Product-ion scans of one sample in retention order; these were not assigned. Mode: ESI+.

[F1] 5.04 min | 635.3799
123.041 46
167.109 61
213.112 35
245.134 43
251.130 33
267.058 40
303.157 42
307.106 34
333.165 42
349.170 54
364.217 35
368.254 55
383.021 40
395.185 38
395.968 37
429.041 43
447.245 33
455.133 46
465.150 58
469.176 34
475.258 35
489.276 58
503.944 30
505.248 32
587.309 36
602.339 33
633.338 31
635.385 100

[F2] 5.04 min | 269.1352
80.947 56
95.084 53
119.084 41
135.082 33
136.005 46
142.959 46
196.114 57
211.985 36
228.915 100
250.189 37
250.941 29
269.139 52

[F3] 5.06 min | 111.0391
91.026 70
96.007 83
97.931 48
100.028 74
102.036 100

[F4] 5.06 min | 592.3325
109.100 59
148.958 37
152.085 43
177.097 67
227.125 100
229.143 48
245.134 33
293.216 42
303.185 39
337.235 33
341.035 66
343.967 40
351.209 51
367.254 45
373.230 33
387.201 36
400.250 54
418.272 48
425.208 39
439.272 43
480.783 39
530.238 35
531.328 43
535.253 44
555.348 41
557.302 44
573.336 36
576.314 39

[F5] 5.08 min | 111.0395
74.978 81
88.022 87
96.007 61
97.022 56
99.012 81
111.038 100

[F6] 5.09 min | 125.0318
110.994 100

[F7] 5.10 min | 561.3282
87.931 45
98.102 42
123.083 51
125.096 38
175.092 40
189.113 39
191.957 71
220.985 45
227.132 63
245.143 46
263.164 42
296.730 44
303.054 46
321.834 51
355.212 87
369.227 38
373.224 100
387.244 77
387.306 50
388.237 39
395.205 48
415.232 43
453.511 41
479.171 45
525.299 52
542.582 39
543.314 87
544.325 56

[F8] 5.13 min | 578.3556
118.086 60
143.107 54
171.100 46
183.105 49
193.160 83
206.893 45
213.112 100
214.118 55
221.112 47
227.123 53
247.118 52
305.134 39
318.164 46
328.109 44
341.207 43
369.203 44
369.226 54
373.223 42
392.841 44
415.216 42
442.976 45
493.154 53
525.298 45
544.315 40
544.384 40
555.189 47
559.328 66
561.297 63

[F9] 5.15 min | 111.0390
79.014 75
87.005 100
91.948 80
97.028 88
99.016 98
102.030 48

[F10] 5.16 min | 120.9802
88.022 100
102.975 49
109.974 40

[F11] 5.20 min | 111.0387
87.001 69
88.022 67
96.005 100
111.038 71

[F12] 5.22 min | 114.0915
86.112 30
114.091 100

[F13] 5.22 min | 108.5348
97.513 23
98.510 100
98.850 18
99.034 17

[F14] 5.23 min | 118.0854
101.825 17
118.086 100

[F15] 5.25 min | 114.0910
94.042 12
114.091 100

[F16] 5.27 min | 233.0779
97.988 44
107.085 37
107.967 41
161.095 43
173.054 60
190.133 44
194.090 48
204.939 39
215.178 31
233.080 100

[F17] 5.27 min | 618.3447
125.096 41
192.089 44
201.036 40
202.111 33
227.135 58
227.927 32
243.121 24
281.103 28
289.142 29
363.213 33
381.257 32
387.223 31
397.219 26
398.222 41
413.217 32
458.247 31
499.229 36
504.296 27
508.282 39
509.865 29
516.327 32
517.213 28
534.232 27
583.311 100
583.355 25
601.320 27
602.325 27
615.343 29

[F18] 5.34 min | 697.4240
171.143 36
175.074 43
227.048 40
227.129 50
243.140 37
246.140 34
247.133 41
261.114 44
295.167 39
305.179 46
322.876 54
401.120 44
447.245 46
452.284 41
454.298 48
492.306 40
505.235 34
507.305 39
547.124 39
591.141 35
640.448 46
643.420 38
647.339 39
678.140 37
678.875 55
681.395 53
695.378 51
697.426 100

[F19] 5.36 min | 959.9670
99.044 41
164.109 32
207.064 34
245.131 42
323.108 46
338.100 45
371.324 38
393.304 100
394.304 46
409.267 41
411.280 30
418.947 41
437.192 45
441.817 45
453.193 30
505.230 41
535.326 34
547.347 30
549.338 46
562.869 48
766.176 36
870.277 43
895.106 35
907.412 31
932.774 34
940.458 38
943.509 30
957.975 37

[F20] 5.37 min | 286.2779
93.071 13
109.098 14
121.097 18
163.895 15
168.178 7
205.189 10
223.094 13
225.780 14
238.255 14
239.256 15
250.252 14
251.253 8
252.724 16
268.263 100
268.743 5
269.264 34
269.294 13

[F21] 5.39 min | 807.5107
209.094 14
216.934 19
229.120 21
244.145 18
275.165 20
285.181 20
290.252 17
335.299 17
349.304 15
393.309 100
394.314 31
395.233 17
396.320 17
430.991 16
437.188 17
445.246 20
451.083 14
455.069 20
463.912 19
475.267 17
491.790 15
496.018 14
718.379 18
719.472 18
759.253 14
760.804 15
791.501 19
805.438 16

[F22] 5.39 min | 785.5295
171.218 33
245.068 25
261.168 26
268.266 100
268.297 24
269.267 33
274.151 30
277.200 33
320.935 26
334.168 27
335.306 32
357.240 33
371.323 38
373.176 23
373.326 23
393.311 24
395.276 25
401.263 30
403.248 25
409.162 23
437.195 28
478.832 27
645.509 27
661.368 27
669.288 27
713.406 24
782.372 27
783.346 27

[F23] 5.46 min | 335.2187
80.950 90
117.092 77
149.058 86
150.062 100
155.103 98
187.070 58
218.921 53
258.867 48
268.134 79
274.055 100
292.220 71
317.186 97
329.915 89
333.198 95

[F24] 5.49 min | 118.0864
78.480 17
118.086 100

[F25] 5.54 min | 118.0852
114.949 10
118.088 100

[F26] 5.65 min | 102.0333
79.016 45
88.022 51
97.030 100
100.033 46
100.121 9

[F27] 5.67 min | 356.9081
95.084 45
101.056 46
109.102 39
131.087 44
149.099 57
165.090 47
168.975 31
191.145 38
193.124 100
213.141 50
217.144 29
220.931 43
239.176 39
269.160 50
274.154 40
281.136 36
288.924 42
294.204 39
299.186 35
300.315 42
313.169 64
321.234 54
321.295 52
328.169 36
338.239 40
340.194 52
340.234 34
342.221 32

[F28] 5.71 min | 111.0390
79.018 100
87.005 73
87.100 43
91.026 82
96.009 66
97.032 78
99.013 75

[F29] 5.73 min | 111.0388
87.003 43
90.526 50
98.510 100
99.531 36

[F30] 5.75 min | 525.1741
97.065 20
133.098 19
140.067 16
164.925 21
189.114 32
232.933 19
246.952 13
257.066 21
262.938 24
288.129 16
307.182 20
321.238 26
355.206 22
365.003 15
365.744 14
380.004 14
389.162 16
394.928 17
406.232 15
437.083 17
448.107 26
453.353 16
471.275 22
473.366 19
500.989 18
510.251 19
523.331 23
525.173 100

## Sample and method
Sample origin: Homo sapiens
MS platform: maXis
Material: skin swab, Foot
Time: week 0.5
Method: C18 positive ESI, maXis Q-TOF
Clinical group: healthy
Treatment: personal products before study
Dataset: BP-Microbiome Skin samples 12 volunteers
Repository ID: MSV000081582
